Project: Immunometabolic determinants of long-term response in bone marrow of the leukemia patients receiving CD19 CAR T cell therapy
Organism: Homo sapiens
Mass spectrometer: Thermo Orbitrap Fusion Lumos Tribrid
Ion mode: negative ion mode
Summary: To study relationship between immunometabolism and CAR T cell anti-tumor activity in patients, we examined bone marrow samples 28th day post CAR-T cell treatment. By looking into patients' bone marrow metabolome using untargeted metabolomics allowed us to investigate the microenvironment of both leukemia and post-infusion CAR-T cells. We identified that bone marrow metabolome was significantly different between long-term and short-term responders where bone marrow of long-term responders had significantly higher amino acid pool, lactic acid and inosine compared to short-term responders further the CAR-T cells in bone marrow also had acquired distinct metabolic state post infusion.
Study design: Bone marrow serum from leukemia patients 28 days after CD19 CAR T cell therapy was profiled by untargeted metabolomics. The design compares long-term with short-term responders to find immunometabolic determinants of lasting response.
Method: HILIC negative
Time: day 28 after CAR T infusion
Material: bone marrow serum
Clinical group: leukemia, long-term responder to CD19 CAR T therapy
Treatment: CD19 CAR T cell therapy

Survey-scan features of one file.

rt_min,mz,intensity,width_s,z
7.29,284.0518,1.5e5,3,-
7.30,96.0203,3.7e5,4,-
7.30,156.0528,3.4e5,4,-
7.30,82.0031,1.8e5,2,-
7.31,196.0591,5.9e5,3,-
7.31,238.0559,2.1e5,2,-
7.32,178.2967,1.0e6,3,-
7.32,116.9725,5.4e5,8,-
7.32,114.0560,5.4e5,4,-
7.32,524.0718,1.9e5,2,-
7.32,235.0199,1.5e5,4,-
7.33,261.0591,8.4e5,10,-
7.33,140.7867,4.6e5,7,-
7.33,141.2488,2.4e5,4,-
7.34,387.0497,1.2e6,6,-
7.34,223.0300,1.1e6,4,-
7.34,223.0328,8.5e5,7,-
7.34,153.0170,5.0e5,10,-
7.34,469.0606,3.8e5,5,-
7.34,82.0032,3.7e5,3,-
7.34,96.7583,3.2e5,5,-
7.34,362.9820,2.6e5,6,-
7.34,157.0120,2.5e5,4,-
7.34,142.8328,2.5e5,7,-
7.34,139.2353,2.2e5,5,-
7.34,118.9696,2.1e5,7,-
7.35,76.2571,4.0e5,6,-
7.35,70.3390,2.3e5,5,-
7.36,209.0042,5.1e5,6,-
7.36,537.0168,4.7e5,5,-
7.36,417.0373,4.0e5,7,-
7.36,322.0836,3.0e5,9,-
7.36,181.0604,2.9e5,13,-
7.37,373.0106,1.5e6,6,-
7.37,455.0139,7.3e5,5,-
7.37,335.0337,7.2e5,6,-
7.37,253.0305,5.2e5,6,-
7.37,403.0835,4.7e5,9,-
7.37,76.2557,4.6e5,6,-
7.37,240.0807,4.6e5,12,-
7.37,96.7564,4.2e5,6,-
7.37,70.3378,4.0e5,5,-
7.37,82.0033,3.8e5,3,-
7.37,401.0415,3.2e5,4,-
7.37,319.0382,3.2e5,5,-
7.37,280.9787,2.4e5,8,-
7.37,117.2596,2.4e5,6,-
7.37,117.2573,2.1e5,5,-
7.37,483.0444,1.9e5,3,-
7.37,499.0400,1.9e5,6,-
7.37,79.4495,1.7e5,4,-
7.37,473.3308,1.3e5,12,-
7.38,206.0104,6.9e5,2,-
7.38,155.0326,4.7e5,8,-
7.38,124.0016,2.6e5,6,-
7.38,619.0210,2.4e5,6,-
7.38,444.9860,1.6e5,6,-
7.38,97.0277,1.4e5,8,-
7.39,139.2361,1.9e5,2,-
7.39,99.0087,1.4e5,26,-
7.40,238.0932,1.3e6,9,-
7.40,178.2980,5.4e5,3,-
7.40,141.2469,3.5e5,7,-
7.40,170.0072,1.6e5,3,-
7.40,72.0172,1.3e5,3,-
7.41,141.0304,9.9e5,8,-
7.41,343.0620,2.6e5,9,-
7.42,201.0380,4.4e5,10,-
7.42,376.1999,2.3e5,2,-
7.42,116.0353,1.1e5,3,-
7.42,87.0452,8.8e4,3,-
7.42,345.0153,7.5e4,4,-
7.42,99.0452,7.2e4,5,-
7.43,99.0063,1.5e5,13,-
7.44,146.0456,1.8e5,2,-
7.44,304.1854,1.6e5,6,-
7.45,293.0491,3.5e5,15,-
7.45,221.0666,2.8e5,7,-
7.45,358.9950,1.5e5,4,-
7.45,178.0724,8.1e4,3,-
7.45,343.6623,5.2e5,3,2
7.45,384.6638,1.8e5,3,2
7.45,440.9979,1.3e5,4,-
7.45,141.0377,1.2e5,5,-
7.45,140.9982,1.1e5,3,-
7.45,444.9855,8.3e4,3,-
7.45,141.0404,7.1e4,3,-
7.46,210.0383,1.0e6,3,1
7.46,181.0718,3.4e5,4,-
7.46,456.0478,2.2e5,2,-
7.46,374.0448,2.2e5,3,-
7.46,292.0415,1.7e5,3,-
7.46,121.0295,1.6e5,5,-
7.46,276.9917,1.5e5,5,-
7.46,606.3294,8.0e4,3,-
7.47,179.0382,6.5e5,3,-
7.47,308.0988,2.8e5,4,1
7.47,143.9912,1.7e5,4,-
7.47,237.0617,7.6e4,22,-
7.48,294.0518,7.5e4,5,-
